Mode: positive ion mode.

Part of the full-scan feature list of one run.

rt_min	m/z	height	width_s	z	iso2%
15.52	596.569	4.8e1	4	-	-
15.52	546.476	2.9e1	5	-	-
15.52	515.325	2.5e1	4	-	-
15.52	463.272	2.3e1	3	-	-
15.53	524.484	6.2e1	15	-	-
15.53	642.549	2.6e1	3	-	-
15.53	622.592	5.4e1	3	-	-
15.53	524.493	4.9e1	6	-	-
15.53	145.957	4.3e1	7	-	-
15.53	560.488	4.3e1	2	-	-
15.53	494.783	2.1e1	6	-	-
15.54	610.590	4.2e1	5	-	-
15.54	565.517	4.1e1	5	-	-
15.54	101.014	3.7e1	11	-	-
15.54	528.509	2.2e1	6	-	-
15.54	523.475	2.1e1	3	-	-
15.54	497.448	1.9e1	5	-	-
15.54	705.424	1.5e1	4	-	-
15.54	443.312	1.3e1	3	-	-
15.55	532.454	3.6e1	22	-	-
15.55	607.565	2.9e1	3	-	-
15.56	505.220	3.0e1	7	-	-
15.56	609.560	2.8e1	4	-	-
15.56	138.981	2.3e1	4	-	-
15.56	518.445	2.1e1	6	-	-
15.56	284.899	2.1e1	6	-	-
15.56	102.131	1.3e1	5	-	-
15.57	646.582	3.6e1	11	-	-
15.57	520.443	3.1e1	6	-	-
15.57	664.630	2.5e1	13	-	-
15.57	341.921	2.1e1	6	-	-
15.58	578.529	6.7e1	3	-	-
15.58	594.557	5.3e1	16	-	-
15.58	604.547	5.0e1	5	-	-
15.58	581.542	3.3e1	12	-	-
15.58	660.578	3.0e1	4	-	-
15.58	652.614	2.8e1	3	-	-
15.58	621.580	2.7e1	3	-	-
15.58	522.467	4.8e1	7	-	-
15.58	567.532	2.8e1	6	-	-
15.58	656.567	2.2e1	3	-	-
15.58	584.562	2.0e1	5	-	-
15.58	455.270	1.4e1	4	-	-
15.59	594.551	6.6e1	14	-	-
15.59	560.476	3.9e1	5	-	-
15.59	607.558	2.9e1	4	-	-
15.59	245.874	2.2e1	4	-	-
15.59	528.514	2.0e1	5	-	-
15.59	544.447	1.8e1	6	-	-
15.59	643.544	1.7e1	4	-	-
15.59	659.573	1.7e1	5	-	-
15.59	497.278	1.7e1	3	-	-
15.59	671.580	1.3e1	4	-	-
15.60	112.520	5.1e1	4	-	-
15.60	633.367	4.9e1	7	1	-
15.60	383.250	4.7e1	5	-	-
15.60	574.499	4.2e1	6	-	-
15.60	496.459	3.4e1	9	-	-
15.60	142.994	3.3e1	8	-	-
15.60	614.512	3.1e1	6	-	-
15.60	317.198	2.8e1	4	-	-
15.60	484.459	2.6e1	3	-	-
15.60	642.549	2.5e1	5	-	-
15.60	140.961	2.4e1	3	-	-
15.60	692.623	2.3e1	10	-	-
15.60	181.121	2.2e1	5	-	-
15.61	548.490	4.9e1	5	-	-
15.61	284.904	2.6e1	5	-	-
15.61	154.965	1.5e1	3	-	-
15.62	551.497	4.4e1	5	-	-
15.62	649.357	3.6e1	4	-	-
15.62	658.586	3.0e1	6	-	-
15.62	563.497	3.0e1	2	-	-
15.62	413.242	2.4e1	5	-	-
15.63	534.461	4.1e1	5	-	-
15.63	595.565	3.1e1	6	-	-
15.63	539.498	3.0e1	4	-	-
15.63	558.448	1.8e1	8	-	-
15.63	441.289	1.6e1	3	-	-
15.63	113.519	1.3e1	4	-	-
15.64	578.522	6.5e1	5	-	-
15.64	567.539	2.6e1	3	-	-
15.64	619.389	2.1e1	6	-	-
15.64	479.442	1.4e1	5	-	-
15.64	562.501	6.5e1	17	-	-
15.64	536.481	5.9e1	17	-	-
15.64	634.581	4.8e1	7	-	-
15.64	158.966	3.2e1	7	-	-
15.64	103.959	1.5e1	7	-	-
15.65	646.591	3.4e1	3	-	-
15.65	482.448	2.6e1	11	-	-
15.65	468.427	1.7e1	3	-	-
15.66	538.490	7.5e1	7	-	-
15.66	140.999	6.2e1	4	-	-
15.66	494.438	2.7e1	5	-	-
15.66	670.578	2.1e1	6	-	-
15.66	631.547	1.9e1	7	-	-
15.67	406.310	6.6e1	4	-	-
15.67	531.378	6.0e1	3	-	-
15.67	604.532	5.4e1	5	-	-
15.67	608.564	5.3e1	6	-	-
15.67	112.522	4.9e1	14	-	-
15.67	510.477	4.1e1	6	-	-
15.67	676.623	3.2e1	3	-	-
15.67	678.638	2.3e1	7	-	-
15.67	639.615	2.3e1	5	-	-
15.68	551.507	3.3e1	6	-	-
15.68	605.552	2.9e1	7	-	-
15.68	619.556	2.4e1	4	-	-
15.69	145.958	3.9e1	11	-	-
15.69	662.617	3.5e1	9	-	-
15.69	603.521	2.1e1	3	-	-
15.69	932.574	1.3e1	5	-	-
15.69	566.524	7.7e1	19	-	-
15.69	550.496	7.3e1	28	-	-
15.69	540.521	6.4e1	10	-	-
15.69	622.589	5.4e1	7	-	-
15.69	646.578	3.6e1	4	-	-
15.69	413.253	3.2e1	6	-	-
15.70	612.593	2.4e1	6	-	-
15.71	552.511	7.6e1	21	-	-
15.71	182.969	6.8e1	5	-	-
15.71	937.509	6.3e1	2	-	-
15.71	588.517	4.6e1	4	-	-
15.71	508.460	4.5e1	13	-	-
15.71	630.552	4.2e1	13	-	-
15.71	537.485	3.1e1	14	-	-
15.71	607.559	3.0e1	3	-	-
15.71	549.478	2.5e1	3	-	-
15.71	484.450	2.2e1	5	-	-
15.71	258.885	1.3e1	3	-	-
15.72	142.988	3.0e1	7	-	-
15.72	702.615	1.5e1	3	-	-
15.72	504.419	1.4e1	7	-	-
15.73	658.587	3.4e1	6	1	-
15.73	629.540	1.5e1	9	-	-
15.74	592.537	7.7e1	11	1	-
15.74	616.532	4.1e1	5	-	-
15.74	658.575	3.6e1	13	-	-
15.75	599.383	5.2e1	4	-	-
15.75	638.607	3.6e1	9	-	-
15.75	539.492	3.0e1	7	-	-
15.75	103.963	2.1e1	10	-	-
15.75	466.415	1.5e1	6	-	-
15.75	365.253	7.1e1	5	-	-
15.75	600.375	6.0e1	4	-	-
15.75	632.564	5.3e1	6	-	-
15.75	660.607	3.7e1	5	-	-
15.75	573.373	3.2e1	3	-	-
15.75	607.572	3.0e1	4	-	-
15.75	589.513	2.7e1	10	-	-
15.75	165.993	2.2e1	4	-	-
15.75	509.455	2.2e1	9	-	-
15.75	619.400	1.4e1	4	-	-
15.76	580.542	7.7e1	24	-	-
15.76	604.543	6.1e1	4	1	-
15.76	526.491	4.5e1	9	-	-
15.76	560.478	4.4e1	10	-	-
15.76	485.313	4.2e1	3	-	-
15.76	496.452	3.2e1	3	-	-
15.76	569.536	2.7e1	5	-	-
15.76	642.549	2.6e1	5	-	-
15.76	547.466	2.1e1	12	-	-
15.76	927.144	1.6e1	4	-	-
15.76	163.989	1.5e1	5	-	-
15.77	618.559	6.6e1	6	-	-
15.77	574.490	4.5e1	13	-	-
15.77	560.489	4.4e1	4	-	-
15.77	140.963	2.5e1	8	-	-
15.77	301.129	1.9e1	5	-	-
15.78	352.177	7.1e1	5	-	-
15.78	524.483	6.8e1	13	-	-
15.78	540.513	6.0e1	7	1	-
15.78	814.464	4.3e1	4	-	-
15.78	644.570	3.1e1	7	-	-
15.78	572.480	2.8e1	4	-	-
15.78	138.980	2.8e1	3	-	-
15.78	625.593	2.4e1	5	-	-
15.78	913.531	2.3e1	3	-	-
15.78	971.501	2.0e1	3	-	-
15.79	354.180	7.0e1	3	-	-
15.79	182.966	6.5e1	8	-	-
15.79	636.587	5.5e1	7	-	-
15.79	140.999	5.3e1	27	-	-
15.79	510.473	4.7e1	4	-	-
15.79	595.554	4.3e1	5	-	-
15.79	223.983	3.9e1	4	-	-
15.79	977.482	2.6e1	4	-	-
15.79	700.613	2.1e1	5	-	-
15.79	533.445	2.0e1	6	-	-
15.79	114.019	1.6e1	3	-	-
15.79	964.509	1.3e1	3	-	-
15.80	622.582	5.7e1	12	-	-
15.80	146.983	3.6e1	10	-	-
15.80	633.579	3.3e1	4	-	-
15.80	652.616	3.3e1	3	-	-
15.80	970.524	2.3e1	6	-	-
15.80	284.902	2.0e1	8	-	-
15.80	617.535	1.7e1	5	-	-
15.80	706.657	1.3e1	5	-	-
